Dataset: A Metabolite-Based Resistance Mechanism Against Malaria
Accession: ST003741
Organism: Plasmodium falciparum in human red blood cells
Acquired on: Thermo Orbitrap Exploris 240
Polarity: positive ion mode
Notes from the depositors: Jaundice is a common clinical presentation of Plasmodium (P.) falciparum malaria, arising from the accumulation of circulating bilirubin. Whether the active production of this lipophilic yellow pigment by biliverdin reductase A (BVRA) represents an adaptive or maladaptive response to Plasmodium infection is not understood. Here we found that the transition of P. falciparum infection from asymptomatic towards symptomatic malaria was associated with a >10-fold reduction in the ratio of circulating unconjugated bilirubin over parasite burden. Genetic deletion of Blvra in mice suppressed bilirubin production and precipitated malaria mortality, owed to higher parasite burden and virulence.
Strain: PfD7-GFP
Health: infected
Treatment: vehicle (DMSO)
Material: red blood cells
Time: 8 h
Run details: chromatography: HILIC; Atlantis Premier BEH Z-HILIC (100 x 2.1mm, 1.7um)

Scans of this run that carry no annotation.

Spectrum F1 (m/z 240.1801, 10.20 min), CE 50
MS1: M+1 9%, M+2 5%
+++ (>25%)	164.811 / 119.496

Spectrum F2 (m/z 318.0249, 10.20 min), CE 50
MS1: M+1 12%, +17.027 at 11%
+++ (>25%)	228.031 / 183.011 / 79.315 / 68.080 / 68.682 / 82.489

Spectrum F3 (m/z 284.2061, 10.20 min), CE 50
+++ (>25%)	160.869 / 63.126 / 112.507

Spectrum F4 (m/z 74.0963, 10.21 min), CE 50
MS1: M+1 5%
+++ (>25%)	74.096
++ (5-25%)	46.065

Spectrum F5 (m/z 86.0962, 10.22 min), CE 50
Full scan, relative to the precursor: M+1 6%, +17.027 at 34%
+++ (>25%)	86.097 / 56.270

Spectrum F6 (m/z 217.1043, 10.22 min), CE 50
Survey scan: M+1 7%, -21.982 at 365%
+++ (>25%)	130.316 / 158.828 / 92.351 / 74.333

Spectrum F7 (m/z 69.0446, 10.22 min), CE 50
+++ (>25%)	69.045

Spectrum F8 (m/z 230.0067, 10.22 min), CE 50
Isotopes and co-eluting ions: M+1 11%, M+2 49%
+++ (>25%)	154.843 / 56.690 / 180.418 / 61.310 / 113.196 / 97.846 / 67.035

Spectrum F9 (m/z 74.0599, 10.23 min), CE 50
+++ (>25%)	46.065
++ (5-25%)	74.060

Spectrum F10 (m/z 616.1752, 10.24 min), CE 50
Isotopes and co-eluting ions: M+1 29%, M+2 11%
+++ (>25%)	498.148 / 616.178 / 557.164 / 497.144
++ (5-25%)	77.901

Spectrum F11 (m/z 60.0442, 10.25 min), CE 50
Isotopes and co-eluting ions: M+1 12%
+++ (>25%)	60.044 / 43.018
+ (<5%)	42.034 / 56.380

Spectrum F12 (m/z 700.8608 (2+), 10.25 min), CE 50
+++ (>25%)	383.762 / 327.384

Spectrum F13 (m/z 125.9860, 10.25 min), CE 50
+++ (>25%)	108.045 / 107.271

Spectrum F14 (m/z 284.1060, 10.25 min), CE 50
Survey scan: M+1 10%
+++ (>25%)	125.000 / 86.096 / 284.108 / 75.073 / 101.040 / 57.019 / 138.169 / 120.935

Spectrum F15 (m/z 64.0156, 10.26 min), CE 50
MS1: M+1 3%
+++ (>25%)	55.370 / 47.667 / 52.310 / 51.898 / 57.709 / 52.527 / 47.418 / 51.363 / 47.636 / 40.867 / 40.577 / 40.043 / 52.624 / 43.452 / 58.931 / 42.900 / 49.484

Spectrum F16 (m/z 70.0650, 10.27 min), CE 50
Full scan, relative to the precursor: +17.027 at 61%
+++ (>25%)	70.065
++ (5-25%)	70.028

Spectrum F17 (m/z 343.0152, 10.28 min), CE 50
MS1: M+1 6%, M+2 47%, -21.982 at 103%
+++ (>25%)	94.502 / 210.966 / 76.738 / 120.779 / 95.578 / 99.010 / 258.406 / 105.945 / 82.671

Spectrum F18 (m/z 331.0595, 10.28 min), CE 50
+++ (>25%)	177.024 / 144.350 / 272.325 / 95.291 / 318.085 / 87.698 / 59.768 / 163.255 / 76.428 / 70.338

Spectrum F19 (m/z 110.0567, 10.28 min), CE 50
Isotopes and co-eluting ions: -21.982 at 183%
+++ (>25%)	63.048
++ (5-25%)	110.060 / 92.046 / 52.880 / 66.299 / 55.360 / 80.251

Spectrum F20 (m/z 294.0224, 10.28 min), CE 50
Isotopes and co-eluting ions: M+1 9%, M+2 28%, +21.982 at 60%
+++ (>25%)	69.267 / 76.325 / 218.753 / 136.803 / 62.177 / 253.398 / 60.777 / 58.708 / 92.318

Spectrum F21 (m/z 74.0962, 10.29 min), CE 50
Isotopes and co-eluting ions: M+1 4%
+++ (>25%)	74.096
++ (5-25%)	46.065

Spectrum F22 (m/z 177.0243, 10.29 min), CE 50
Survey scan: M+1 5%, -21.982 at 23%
+++ (>25%)	177.025 / 159.998 / 55.965

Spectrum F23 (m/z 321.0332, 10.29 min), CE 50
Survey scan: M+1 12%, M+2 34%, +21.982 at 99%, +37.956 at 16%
+++ (>25%)	144.991 / 74.809 / 68.637 / 260.019 / 176.932 / 58.524 / 114.229 / 225.331 / 109.573 / 79.709 / 92.211

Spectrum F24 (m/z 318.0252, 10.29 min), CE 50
+++ (>25%)	57.940 / 260.593 / 125.113 / 101.828

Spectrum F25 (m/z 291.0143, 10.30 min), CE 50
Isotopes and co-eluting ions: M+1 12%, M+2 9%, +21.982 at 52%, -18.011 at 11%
+++ (>25%)	184.886 / 152.946 / 166.924

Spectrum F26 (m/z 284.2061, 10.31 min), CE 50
+++ (>25%)	71.126 / 80.956 / 93.371 / 81.494 / 159.665 / 217.614 / 251.306 / 98.424 / 191.676 / 64.288

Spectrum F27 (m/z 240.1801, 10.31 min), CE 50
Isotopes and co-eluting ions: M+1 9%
+++ (>25%)	91.777 / 203.152 / 216.451 / 93.039 / 69.702 / 51.598

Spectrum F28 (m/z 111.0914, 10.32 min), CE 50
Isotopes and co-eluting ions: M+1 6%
+++ (>25%)	111.092
++ (5-25%)	70.065

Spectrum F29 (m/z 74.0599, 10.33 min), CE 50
+++ (>25%)	46.065
++ (5-25%)	74.060

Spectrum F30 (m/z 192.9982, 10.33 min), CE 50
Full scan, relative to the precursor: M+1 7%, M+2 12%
+++ (>25%)	106.282 / 148.030 / 84.732

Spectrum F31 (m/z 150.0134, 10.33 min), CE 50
+++ (>25%)	62.982 / 112.118 / 115.031 / 48.710

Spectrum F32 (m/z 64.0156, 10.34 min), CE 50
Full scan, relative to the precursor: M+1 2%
+++ (>25%)	49.167 / 52.655 / 41.590

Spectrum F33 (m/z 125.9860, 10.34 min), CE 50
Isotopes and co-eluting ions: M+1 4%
+++ (>25%)	108.045 / 74.077 / 84.960 / 76.041

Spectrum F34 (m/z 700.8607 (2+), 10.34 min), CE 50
+++ (>25%)	996.299 / 176.636 / 1354.372 / 433.929 / 1019.104

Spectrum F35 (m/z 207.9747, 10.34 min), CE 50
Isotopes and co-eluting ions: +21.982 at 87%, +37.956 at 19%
+++ (>25%)	70.995 / 111.705 / 133.453

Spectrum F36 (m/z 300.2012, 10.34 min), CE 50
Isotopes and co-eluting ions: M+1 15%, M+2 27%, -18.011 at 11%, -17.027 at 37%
+++ (>25%)	213.598 / 252.462 / 104.824 / 90.837 / 157.640 / 63.685

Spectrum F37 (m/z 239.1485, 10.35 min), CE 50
+++ (>25%)	131.118 / 88.076 / 152.037 / 89.060 / 70.065 / 84.081 / 99.092 / 134.970

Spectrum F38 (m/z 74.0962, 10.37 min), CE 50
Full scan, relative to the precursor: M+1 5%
+++ (>25%)	74.096
++ (5-25%)	46.065

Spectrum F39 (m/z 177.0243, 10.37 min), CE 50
+++ (>25%)	50.470 / 40.768

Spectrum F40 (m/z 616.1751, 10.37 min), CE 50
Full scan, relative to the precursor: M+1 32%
+++ (>25%)	616.175 / 557.166 / 498.151 / 497.140 / 288.126 / 245.777 / 235.784

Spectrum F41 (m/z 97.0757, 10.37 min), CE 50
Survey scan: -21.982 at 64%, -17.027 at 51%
+++ (>25%)	97.076
++ (5-25%)	94.629

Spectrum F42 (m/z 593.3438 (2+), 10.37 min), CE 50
+++ (>25%)	126.597 / 310.972 / 128.201

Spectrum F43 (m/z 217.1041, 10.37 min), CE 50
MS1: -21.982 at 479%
+++ (>25%)	81.090 / 160.718 / 85.520 / 83.870

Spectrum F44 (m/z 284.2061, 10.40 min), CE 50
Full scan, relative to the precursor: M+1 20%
+++ (>25%)	247.741 / 79.070 / 56.951 / 55.033

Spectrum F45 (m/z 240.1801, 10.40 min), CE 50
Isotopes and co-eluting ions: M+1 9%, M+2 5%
+++ (>25%)	137.048 / 51.018 / 90.070

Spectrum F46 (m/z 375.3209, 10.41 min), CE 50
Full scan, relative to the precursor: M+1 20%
+++ (>25%)	139.604 / 114.492 / 59.804

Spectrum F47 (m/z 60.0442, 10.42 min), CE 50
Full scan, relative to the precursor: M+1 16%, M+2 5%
+++ (>25%)	60.044 / 43.018
+ (<5%)	42.034 / 49.076 / 42.586 / 41.090 / 52.004 / 53.882

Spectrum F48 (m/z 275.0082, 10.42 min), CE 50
+++ (>25%)	94.860 / 214.937 / 94.833

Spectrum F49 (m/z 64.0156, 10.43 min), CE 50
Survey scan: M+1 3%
+++ (>25%)	55.769 / 53.024

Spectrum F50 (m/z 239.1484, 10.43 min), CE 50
+++ (>25%)	89.060 / 131.118 / 88.076 / 99.091 / 152.038 / 66.058 / 70.065 / 201.963

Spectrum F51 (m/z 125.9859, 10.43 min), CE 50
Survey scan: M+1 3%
+++ (>25%)	108.045 / 53.482 / 54.531
